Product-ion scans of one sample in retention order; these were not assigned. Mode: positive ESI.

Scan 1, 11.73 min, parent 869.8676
25-100%: 795.5441; 612.9182; 583.8890; 583.3920; 554.3696; 525.3491; 447.2954; 233.1742; 175.1333; 117.0911.

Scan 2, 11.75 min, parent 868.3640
25-100%: 853.5889; 737.5034; 563.3795; 505.3382; 496.3286; 389.2533; 291.2169; 233.1757; 175.1326; 117.0923.

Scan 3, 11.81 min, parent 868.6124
25-100%: 853.5859; 737.5037; 679.4567; 621.4180; 563.3834; 505.3311; 389.2508; 233.1743; 186.1227; 175.1323.

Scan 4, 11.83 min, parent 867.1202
25-100%: 853.5841; 679.4597; 621.4183; 563.3809; 505.3354; 447.2942; 233.1751; 186.1254; 175.1321; 117.0930.

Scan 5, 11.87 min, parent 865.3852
25-100%: 853.5907; 737.5049; 679.4608; 563.3751; 505.3378; 291.2180; 233.1734; 175.1330; 117.0914; 115.0747.

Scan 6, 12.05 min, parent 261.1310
25-100%: 261.1311. 0-25%: 235.1158; 218.1310; 212.8851; 203.1550; 190.0578; 176.1494; 161.0954; 135.0685; 123.0813.

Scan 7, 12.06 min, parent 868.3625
25-100%: 853.5912; 795.5411; 737.5064; 612.9109; 583.3937; 554.3737; 525.3552; 233.1738; 175.1350; 117.0926.

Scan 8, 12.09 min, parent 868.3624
25-100%: 757.5203; 699.4849; 670.4523; 612.4155; 583.3909; 554.3695; 532.0167; 525.3517; 493.3222; 474.3110.

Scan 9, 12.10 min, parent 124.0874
25-100%: 124.0892. 0-25%: 122.0918; 107.0654; 92.0420; 84.0602; 83.0616.

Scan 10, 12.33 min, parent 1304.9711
25-100%: 703.9626; 701.9603. 0-25%: 1304.9702; 713.9612; 711.9553; 704.9604; 702.9615; 685.9516; 683.9476; 681.9619.

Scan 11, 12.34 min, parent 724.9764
25-100%: 703.9600; 701.9609. 0-25%: 713.9523; 711.9570; 702.9628; 685.9456; 683.9537; 681.9567; 602.0215; 582.0153.

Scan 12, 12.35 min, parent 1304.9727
25-100%: 703.9606; 701.9611. 0-25%: 1304.9696; 713.9518; 711.9552; 704.9644; 702.9653; 685.9462; 683.9551; 681.9615.

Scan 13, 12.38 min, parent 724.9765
25-100%: 703.9595; 701.9608; 683.9521. 0-25%: 711.9605; 702.9701; 685.9487; 681.9565; 663.9478; 602.0204; 582.0145.

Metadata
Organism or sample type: Mus musculus
Mass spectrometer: impact
Method: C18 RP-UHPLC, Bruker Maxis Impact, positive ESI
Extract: methanol-water (1:1)
Health: healthy
Material: caecum tissue
Study: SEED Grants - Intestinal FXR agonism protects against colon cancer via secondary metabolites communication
